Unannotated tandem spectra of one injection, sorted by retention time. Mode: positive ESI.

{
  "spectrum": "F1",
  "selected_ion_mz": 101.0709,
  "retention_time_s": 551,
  "ions": [[101.0707, 1.000], [100.0770, 0.253], [100.1150, 0.153]]
}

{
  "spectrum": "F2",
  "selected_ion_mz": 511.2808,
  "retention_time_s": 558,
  "ions": [[142.9389, 1.000], [273.1838, 0.162], [508.4076, 0.143], [291.1864, 0.105], [318.7838, 0.104], [492.4768, 0.098], [417.8531, 0.085], [382.1779, 0.078], [508.4497, 0.078], [353.1427, 0.077], [342.8763, 0.073], [450.9401, 0.072], [235.0546, 0.064], [160.9499, 0.061], [409.2006, 0.054], [508.3281, 0.054], [322.8688, 0.048], [164.9177, 0.044], [497.4041, 0.038], [329.2761, 0.030]]
}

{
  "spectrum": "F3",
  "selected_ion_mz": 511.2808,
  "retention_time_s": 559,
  "ions": [[142.9381, 1.000], [511.2860, 0.471], [160.9557, 0.156], [264.2653, 0.079], [162.9663, 0.060], [262.8657, 0.052], [304.9608, 0.052], [103.0719, 0.046], [273.1795, 0.046], [142.9757, 0.045], [427.0287, 0.040], [353.1320, 0.037], [492.4807, 0.036], [144.9327, 0.035], [161.1382, 0.033], [440.8456, 0.031], [174.0267, 0.030]]
}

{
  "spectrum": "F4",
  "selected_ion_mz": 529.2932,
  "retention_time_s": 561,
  "ions": [[142.9385, 1.000], [511.2833, 0.568], [512.3100, 0.223], [305.1436, 0.122], [395.2389, 0.113], [159.9676, 0.110], [298.8377, 0.099], [190.8954, 0.093], [90.9741, 0.092], [160.9354, 0.092], [526.5858, 0.074], [347.8121, 0.065], [527.3929, 0.047], [494.7050, 0.032], [490.6616, 0.030]]
}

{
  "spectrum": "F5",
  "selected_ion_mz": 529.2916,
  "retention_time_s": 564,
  "ions": [[142.9398, 1.000], [511.2839, 0.537], [529.2940, 0.283], [512.2794, 0.251], [158.9143, 0.140], [527.3207, 0.082], [526.5208, 0.081], [187.1182, 0.073], [527.2612, 0.067], [143.9324, 0.066], [527.3690, 0.058], [512.1486, 0.052], [207.2046, 0.051], [270.9055, 0.046], [484.7522, 0.044], [527.4261, 0.041], [512.3485, 0.039], [526.2955, 0.038], [514.2720, 0.031]]
}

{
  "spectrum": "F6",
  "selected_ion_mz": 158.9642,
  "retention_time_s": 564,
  "ions": [[90.9740, 1.000]]
}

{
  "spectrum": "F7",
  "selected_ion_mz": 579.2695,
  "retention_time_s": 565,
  "ions": [[164.9198, 1.000], [210.9266, 0.181], [142.9361, 0.131], [579.2754, 0.127], [166.9176, 0.120], [164.9491, 0.100], [160.9495, 0.048], [270.9748, 0.043], [575.6849, 0.042], [182.9273, 0.040], [512.2941, 0.038], [511.2696, 0.037], [211.9245, 0.034], [246.0782, 0.031]]
}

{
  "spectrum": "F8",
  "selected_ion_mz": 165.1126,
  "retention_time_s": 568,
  "ions": [[165.1087, 1.000], [149.0913, 0.405], [109.0778, 0.204], [124.0879, 0.182]]
}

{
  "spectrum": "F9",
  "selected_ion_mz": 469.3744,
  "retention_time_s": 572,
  "ions": [[469.3801, 1.000], [339.2570, 0.150], [218.9333, 0.140], [232.1366, 0.134], [467.2648, 0.090], [419.0032, 0.082], [287.1705, 0.048]]
}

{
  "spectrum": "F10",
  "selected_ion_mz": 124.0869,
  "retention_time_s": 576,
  "ions": [[124.0876, 1.000], [108.0836, 0.015]]
}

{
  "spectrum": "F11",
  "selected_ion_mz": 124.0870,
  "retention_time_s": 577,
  "ions": [[124.0872, 1.000], [123.0918, 0.124], [124.0373, 0.022], [123.1162, 0.020], [123.9628, 0.020], [123.0540, 0.016], [124.1396, 0.014]]
}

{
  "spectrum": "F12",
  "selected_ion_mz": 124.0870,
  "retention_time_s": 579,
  "ions": [[124.0861, 1.000], [123.0910, 0.234], [124.0378, 0.051], [123.9578, 0.017]]
}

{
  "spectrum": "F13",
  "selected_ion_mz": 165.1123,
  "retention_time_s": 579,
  "ions": [[165.1094, 1.000], [148.0863, 0.209], [124.0853, 0.144], [147.0882, 0.142]]
}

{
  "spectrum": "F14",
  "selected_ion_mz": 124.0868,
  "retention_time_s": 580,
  "ions": [[124.0871, 1.000], [83.0601, 0.032]]
}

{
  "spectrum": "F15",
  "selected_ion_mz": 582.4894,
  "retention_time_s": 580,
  "ions": [[582.4890, 1.000], [138.1070, 0.850], [301.2884, 0.850], [148.1222, 0.767], [333.8619, 0.744], [124.1139, 0.737], [364.8267, 0.722], [226.9474, 0.707], [247.0351, 0.707], [302.8660, 0.707], [240.9183, 0.692], [334.2723, 0.669], [448.3422, 0.624], [579.5607, 0.624], [579.4337, 0.617], [347.0379, 0.594], [382.8418, 0.594], [400.8476, 0.571], [468.8225, 0.571], [147.1144, 0.564], [164.9204, 0.556], [149.1301, 0.542], [342.8339, 0.534], [166.9279, 0.519], [580.9017, 0.496], [512.9308, 0.489], [283.1728, 0.481], [422.8251, 0.481], [336.2849, 0.474], [334.3281, 0.459], [500.6848, 0.436], [302.2457, 0.406], [308.9069, 0.406], [580.3844, 0.406], [533.4941, 0.391], [560.7632, 0.391]]
}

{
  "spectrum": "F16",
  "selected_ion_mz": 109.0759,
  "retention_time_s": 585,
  "ions": [[109.0758, 1.000], [108.9082, 0.173]]
}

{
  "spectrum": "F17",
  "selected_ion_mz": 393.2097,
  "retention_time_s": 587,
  "ions": [[393.2093, 1.000], [158.9671, 0.210], [357.1930, 0.119], [244.0464, 0.115], [226.9508, 0.114], [322.9692, 0.092], [256.9555, 0.069]]
}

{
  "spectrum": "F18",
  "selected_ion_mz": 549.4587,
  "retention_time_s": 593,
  "ions": [[501.7947, 1.000], [366.8920, 0.809], [258.9615, 0.740], [390.8381, 0.626], [456.8403, 0.626], [300.8859, 0.588], [442.7746, 0.565], [264.2703, 0.558], [338.8627, 0.558], [547.3381, 0.558], [282.2962, 0.496], [383.8291, 0.496], [546.4024, 0.473], [533.0292, 0.451], [547.4606, 0.435], [454.8522, 0.420], [438.8516, 0.397], [486.7370, 0.328], [500.7669, 0.328], [307.9702, 0.237], [435.4956, 0.199]]
}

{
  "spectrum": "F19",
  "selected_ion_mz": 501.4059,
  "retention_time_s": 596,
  "ions": [[226.9484, 1.000], [158.9650, 0.455], [501.4094, 0.426], [322.8645, 0.295], [362.9328, 0.222], [90.9769, 0.217], [498.9371, 0.175], [498.6040, 0.133], [499.3151, 0.130], [390.8563, 0.126], [296.9507, 0.123], [294.9376, 0.117], [498.8079, 0.113], [420.8153, 0.110], [300.8792, 0.107], [436.8544, 0.102], [438.8347, 0.095], [218.9383, 0.093], [320.8723, 0.090], [439.8289, 0.084], [270.0552, 0.080], [184.8876, 0.078], [344.8502, 0.078], [301.8794, 0.076], [437.8595, 0.071], [331.8528, 0.064], [201.0222, 0.063], [323.8633, 0.063], [227.9592, 0.062], [228.9499, 0.052], [227.0123, 0.045], [392.8547, 0.044], [415.1848, 0.044], [227.2307, 0.043], [368.8731, 0.034], [430.9074, 0.032]]
}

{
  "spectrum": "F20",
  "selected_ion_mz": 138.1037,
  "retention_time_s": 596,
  "ions": [[138.1019, 1.000], [137.1085, 0.524], [137.0775, 0.054], [138.1292, 0.049]]
}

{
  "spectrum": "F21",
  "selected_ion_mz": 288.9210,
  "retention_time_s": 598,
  "ions": [[261.9286, 1.000], [284.9163, 0.651], [254.9233, 0.609], [238.9124, 0.501], [266.9086, 0.411], [230.8846, 0.360], [265.9118, 0.357], [282.9214, 0.354], [275.9485, 0.346], [232.9397, 0.337], [210.9162, 0.317], [207.0470, 0.314], [259.9036, 0.309], [264.9006, 0.309], [216.9245, 0.295], [267.9200, 0.295], [242.9223, 0.289], [241.9157, 0.278], [270.8783, 0.278], [286.9226, 0.278], [286.9549, 0.278], [174.8971, 0.275], [179.9084, 0.275], [155.8943, 0.272], [250.9412, 0.269], [170.9556, 0.263], [224.9960, 0.258], [275.9229, 0.252], [287.2175, 0.252], [222.9450, 0.246], [234.9149, 0.244], [273.9024, 0.244], [200.8800, 0.241], [272.9219, 0.241], [236.9002, 0.238], [253.9170, 0.238]]
}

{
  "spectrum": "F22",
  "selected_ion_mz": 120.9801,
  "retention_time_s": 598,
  "ions": [[84.9603, 1.000], [102.9703, 0.557], [120.9806, 0.417]]
}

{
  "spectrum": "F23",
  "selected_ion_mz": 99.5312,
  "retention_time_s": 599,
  "ions": [[88.0235, 1.000], [97.0288, 0.749], [79.0200, 0.102], [89.0259, 0.040], [91.0235, 0.030]]
}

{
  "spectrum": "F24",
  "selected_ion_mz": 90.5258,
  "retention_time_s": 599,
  "ions": [[88.0231, 1.000], [79.0186, 0.609], [88.0880, 0.052]]
}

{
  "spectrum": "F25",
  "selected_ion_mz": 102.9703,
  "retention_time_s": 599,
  "ions": [[84.9600, 1.000], [102.9696, 0.320], [97.0284, 0.275], [88.0237, 0.209], [79.0184, 0.048], [90.0196, 0.047], [99.0287, 0.034]]
}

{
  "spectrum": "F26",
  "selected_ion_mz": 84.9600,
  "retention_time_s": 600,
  "ions": [[84.9603, 1.000]]
}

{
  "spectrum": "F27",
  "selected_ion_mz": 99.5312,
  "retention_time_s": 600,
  "ions": [[88.0226, 1.000], [97.0284, 0.522], [79.0193, 0.312], [87.0040, 0.063], [96.0098, 0.051], [82.0206, 0.034], [79.0459, 0.030]]
}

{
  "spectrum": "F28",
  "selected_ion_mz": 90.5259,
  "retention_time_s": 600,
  "ions": [[88.0239, 1.000], [79.0190, 0.474], [89.0247, 0.053], [86.9455, 0.042]]
}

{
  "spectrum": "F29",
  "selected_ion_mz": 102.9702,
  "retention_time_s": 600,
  "ions": [[84.9603, 1.000], [97.0278, 0.323], [88.0246, 0.301], [79.0189, 0.278], [102.9689, 0.142], [84.9930, 0.048], [100.0314, 0.046], [85.9632, 0.042], [90.0217, 0.041]]
}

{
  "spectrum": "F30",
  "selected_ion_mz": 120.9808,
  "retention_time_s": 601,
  "ions": [[84.9598, 1.000], [102.9702, 0.575], [120.9808, 0.444]]
}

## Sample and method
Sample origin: Homo sapiens
Acquired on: maXis
Preparation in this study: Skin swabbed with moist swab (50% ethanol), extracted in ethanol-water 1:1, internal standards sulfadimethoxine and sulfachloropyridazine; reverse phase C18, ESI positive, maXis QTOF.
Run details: material: facial skin swab; clinical group: healthy; method: C18 reverse phase, ESI positive, maXis; extract: ethanol-water 1:1
Dataset: Shiseido skin samples
Accession: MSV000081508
